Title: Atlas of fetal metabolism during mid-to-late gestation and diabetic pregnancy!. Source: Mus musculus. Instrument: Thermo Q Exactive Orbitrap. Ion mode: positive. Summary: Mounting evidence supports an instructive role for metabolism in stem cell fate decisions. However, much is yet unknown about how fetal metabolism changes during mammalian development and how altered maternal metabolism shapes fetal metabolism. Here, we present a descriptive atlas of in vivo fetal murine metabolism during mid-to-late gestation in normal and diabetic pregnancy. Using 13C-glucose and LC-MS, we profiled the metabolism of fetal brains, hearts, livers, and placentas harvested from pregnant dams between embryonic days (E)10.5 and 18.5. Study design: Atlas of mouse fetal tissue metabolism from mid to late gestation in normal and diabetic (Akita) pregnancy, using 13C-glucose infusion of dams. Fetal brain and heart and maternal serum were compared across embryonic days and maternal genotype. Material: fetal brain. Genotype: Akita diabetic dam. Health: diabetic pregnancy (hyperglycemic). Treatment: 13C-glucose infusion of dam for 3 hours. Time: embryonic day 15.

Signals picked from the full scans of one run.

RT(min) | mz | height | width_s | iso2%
6.75 | 387.145 | 3.0e4 | 16 | -
6.75 | 374.164 | 2.9e4 | 13 | -
6.75 | 209.068 | 2.8e4 | 25 | -
6.75 | 187.107 | 2.8e4 | 25 | -
6.75 | 311.107 | 2.7e4 | 32 | -
6.75 | 237.195 | 2.4e4 | 32 | -
6.75 | 760.579 | 2.4e4 | 28 | -
6.75 | 102.044 | 2.4e4 | 12 | -
6.75 | 89.107 | 2.2e4 | 19 | -
6.80 | 212.083 | 1.9e5 | 32 | -
6.80 | 189.086 | 1.6e5 | 25 | -
6.80 | 142.047 | 1.6e5 | 16 | -
6.80 | 358.195 | 1.5e5 | 19 | -
6.80 | 133.060 | 1.1e5 | 22 | -
6.80 | 312.115 | 9.3e4 | 16 | -
6.80 | 503.206 | 9.1e4 | 19 | -
6.80 | 212.057 | 9.0e4 | 19 | -
6.80 | 174.075 | 6.9e4 | 19 | -
6.80 | 380.149 | 6.6e4 | 12 | -
6.80 | 176.091 | 6.1e4 | 66 | -
6.80 | 212.053 | 6.0e4 | 16 | -
6.80 | 213.084 | 5.3e4 | 13 | -
6.80 | 346.122 | 5.2e4 | 19 | -
6.80 | 84.045 | 5.1e4 | 25 | -
6.80 | 208.063 | 4.8e4 | 25 | -
6.80 | 441.153 | 4.7e4 | 19 | -
6.80 | 173.091 | 4.1e4 | 25 | -
6.80 | 487.277 | 3.6e4 | 16 | -
6.80 | 402.188 | 3.4e4 | 12 | -
6.80 | 249.036 | 3.3e4 | 12 | -
6.80 | 301.141 | 3.3e4 | 25 | -
6.80 | 432.234 | 2.6e4 | 32 | -
6.80 | 230.026 | 2.5e4 | 29 | -
6.80 | 186.123 | 2.4e4 | 16 | -
6.80 | 171.137 | 2.1e4 | 19 | -
6.80 | 206.066 | 1.7e4 | 25 | -
6.85 | 219.046 | 2.1e5 | 15 | -
6.85 | 120.100 | 1.9e5 | 19 | -
6.85 | 288.104 | 1.7e5 | 12 | -
6.85 | 477.209 | 1.7e5 | 16 | -
